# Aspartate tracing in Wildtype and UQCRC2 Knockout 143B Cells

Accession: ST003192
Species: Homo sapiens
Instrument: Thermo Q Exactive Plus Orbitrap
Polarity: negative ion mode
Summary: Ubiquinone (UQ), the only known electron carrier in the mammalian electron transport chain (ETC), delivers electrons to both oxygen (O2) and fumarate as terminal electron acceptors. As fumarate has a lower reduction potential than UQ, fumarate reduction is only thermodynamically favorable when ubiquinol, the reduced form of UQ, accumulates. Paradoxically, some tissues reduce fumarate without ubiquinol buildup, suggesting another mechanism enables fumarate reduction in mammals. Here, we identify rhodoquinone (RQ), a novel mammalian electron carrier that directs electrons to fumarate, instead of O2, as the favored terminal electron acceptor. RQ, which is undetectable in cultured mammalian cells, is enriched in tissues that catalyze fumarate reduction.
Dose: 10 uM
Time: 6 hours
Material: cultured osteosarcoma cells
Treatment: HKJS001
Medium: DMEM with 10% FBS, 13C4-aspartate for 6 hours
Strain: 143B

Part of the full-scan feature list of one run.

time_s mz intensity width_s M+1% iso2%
27 157.128 9.2e4 25 - -
27 157.129 8.0e4 6 - -
27 142.094 3.3e4 34 - -
27 195.102 2.9e4 28 - -
27 91.039 2.4e4 19 - -
28 105.988 5.4e4 53 - -
28 198.953 2.7e4 6 - -
28 111.080 2.6e4 16 - -
28 157.186 2.5e4 23 - -
30 85.998 9.9e4 47 - -
30 195.138 3.4e4 22 - -
30 169.049 2.3e4 9 - -
31 93.030 3.8e4 9 - -
31 112.998 2.8e4 22 - -
31 174.120 2.6e4 6 - -
31 154.094 2.5e4 9 - -
31 188.100 2.4e4 16 - -
33 186.157 3.2e4 79 - -
33 92.024 3.1e4 9 - -
33 113.034 3.0e4 13 - -
33 179.055 3.0e4 41 - -
33 283.251 2.9e4 34 - -
34 157.128 7.4e4 16 - -
34 148.050 2.5e4 6 - -
36 87.007 1.2e5 194 - -
36 157.115 8.0e4 16 - -
36 108.020 4.9e4 6 - -
36 132.866 2.7e4 10 - -
37 109.064 2.5e4 12 - -
40 82.953 1.6e5 82 - -
40 146.965 1.2e5 72 - -
40 125.899 4.6e4 13 - -
40 156.110 3.5e4 55 - -
40 201.149 2.8e4 20 - -
40 122.060 2.6e4 13 - -
40 165.091 2.6e4 42 - -
40 113.034 2.5e4 15 - -
40 197.081 2.4e4 9 - -
42 108.020 4.9e4 9 - -
42 109.941 3.1e4 20 - -
42 219.983 2.3e4 13 - -
43 181.122 2.5e4 47 - -
43 215.164 2.3e4 13 - -
44 157.115 8.3e4 22 - -
46 74.023 1.6e5 47 - -
46 120.055 4.6e4 15 - -
46 127.014 3.6e4 48 - -
46 148.050 3.5e4 13 - -
46 134.035 3.2e4 12 - -
46 96.976 3.1e4 54 - -
46 139.039 2.7e4 18 - -
46 178.086 2.4e4 25 - -
47 157.128 8.4e4 10 - -
47 191.107 3.0e4 36 - -
47 163.075 2.4e4 32 - -
49 108.020 4.9e4 4 - -
49 177.091 3.5e4 68 - -
49 93.036 3.4e4 19 - -
49 186.084 2.7e4 19 - -
49 157.186 2.7e4 48 - -
49 355.097 2.7e4 39 - -
50 93.030 3.2e4 9 - -
50 195.102 2.8e4 32 - -
52 101.023 2.7e5 55 - -
52 137.034 3.9e4 35 - -
52 153.054 3.5e4 41 - -
52 198.113 2.6e4 18 - -
52 183.065 2.4e4 16 - -
52 139.111 2.4e4 9 - -
53 157.128 8.3e4 16 - -
53 157.112 3.0e4 7 - -
55 107.049 1.3e5 201 - -
55 198.953 3.0e4 45 - -
56 114.935 5.8e4 18 - -
56 144.065 3.8e4 34 - -
56 91.039 2.7e4 9 - -
56 255.100 2.3e4 10 - -
56 283.277 2.7e4 7 - -
58 115.039 2.3e5 50 - -
58 121.051 3.9e4 4 - -
58 152.070 3.6e4 87 - -
58 82.040 3.4e4 18 - -
58 99.018 3.0e4 47 - -
58 152.034 2.8e4 16 - -
58 197.081 2.5e4 7 - -
58 201.149 2.4e4 29 - -
58 136.050 2.4e4 15 - -
59 125.899 4.9e4 6 - -
59 93.000 3.1e4 29 - -
59 186.084 2.5e4 6 - -
60 198.149 2.4e4 13 - -
60 109.941 2.4e4 22 - -
62 129.054 2.6e5 6 - -
62 157.128 8.5e4 16 - -
62 150.066 2.9e4 12 - -
62 113.034 2.4e4 10 - -
63 107.035 1.4e5 6 - -
63 92.024 4.3e4 38 - -
63 134.035 3.3e4 10 - -
63 142.094 3.0e4 41 - -
63 107.043 2.7e4 9 - -
63 136.050 2.3e4 10 - -
65 108.020 4.0e4 9 - -
66 135.944 1.9e5 144 - -
66 74.023 1.4e5 7 - -
66 178.086 2.9e4 18 - -
68 73.028 1.6e5 153 - -
68 157.115 8.1e4 10 - -
68 149.096 2.9e4 22 - -
68 156.138 2.7e4 31 - -
69 157.129 8.5e4 26 - -
69 120.055 6.1e4 19 - -
69 122.043 2.5e4 7 - -
69 154.946 2.4e4 23 - -
71 180.991 3.4e4 15 - -
71 111.080 3.2e4 39 - -
71 167.835 2.9e4 18 - -
71 130.058 2.6e4 60 - -
71 165.091 2.5e4 7 - -
72 114.935 7.5e4 16 - -
72 157.115 7.2e4 7 - -
72 119.034 3.3e4 25 - -
74 209.117 2.4e4 15 - -
75 157.115 8.5e4 6 - -
75 165.054 4.0e4 57 - -
75 125.899 3.9e4 10 - -
75 105.934 3.4e4 13 - -
75 116.933 3.3e4 47 - -
75 130.991 2.6e4 16 - -
77 132.866 4.8e4 47 - -
77 214.188 3.2e4 25 - -
77 156.894 2.6e4 9 - -
77 159.893 2.5e4 13 - -
78 169.833 4.4e4 13 - -
78 163.075 3.2e4 9 - -
78 139.039 2.9e4 20 - -
78 186.084 2.6e4 19 - -
79 93.030 3.8e4 16 - -
79 124.050 3.6e4 26 - -
79 187.106 3.5e4 7 - -
79 164.107 3.1e4 35 - -
79 167.836 3.1e4 6 - -
79 134.864 2.9e4 25 - -
79 201.076 2.7e4 7 - -
79 170.100 2.4e4 6 - -
81 157.116 7.5e4 7 - -
81 82.040 3.3e4 12 - -
81 105.044 2.8e4 10 - -
81 150.066 2.7e4 6 - -
81 165.091 2.5e4 7 - -
81 112.998 2.3e4 15 - -
82 91.029 4.4e4 10 - -
84 865.503 1.6e5 7 55 -
84 819.518 1.1e5 9 54 -
84 107.035 1.1e5 15 - -
84 867.515 9.7e4 9 - -
84 465.304 9.4e4 6 27 -
84 125.899 6.9e4 10 - -
84 833.518 5.8e4 9 - -
84 881.518 4.7e4 6 - -
84 418.776 4.5e4 7 52 -
84 134.035 4.3e4 9 - -
84 705.507 3.4e4 6 - -
84 817.503 3.1e4 6 - -
84 661.438 1.1e5 6 47 -
84 379.752 6.7e4 10 - -
84 679.491 2.4e4 7 - -
85 857.518 2.3e5 9 45 -
85 788.549 2.2e5 10 57 78
85 760.513 2.1e5 9 33 35
85 835.534 2.1e5 10 - -
85 834.529 1.9e5 9 - -
85 861.550 1.7e5 9 56 -
85 786.530 1.5e5 9 57 -
85 838.559 1.1e5 12 36 -
85 863.564 9.0e4 7 - -
85 810.531 8.4e4 7 50 -
85 812.547 7.3e4 7 - -
85 392.760 7.0e4 8 - -
85 417.768 6.7e4 6 75 -
85 707.523 6.7e4 7 - -
85 911.564 6.1e4 6 - -
85 721.504 5.6e4 7 - -
85 416.760 5.5e4 7 60 -
85 773.534 5.2e4 9 - -
85 98.396 4.6e4 7 - -
85 841.503 4.5e4 6 - -
85 793.502 4.1e4 6 - -
85 758.498 3.0e4 6 - -
86 393.768 1.1e5 7 63 -
86 353.215 7.7e4 9 30 -
86 405.768 3.3e4 9 38 -
86 404.760 3.2e4 10 75 -
86 367.230 3.0e4 14 - -
86 489.277 2.9e4 10 36 -
87 746.513 1.6e5 13 - -
87 774.544 1.1e5 16 68 -
87 840.538 9.2e4 12 60 -
87 890.555 7.4e4 10 56 -
87 599.500 7.3e4 9 46 -
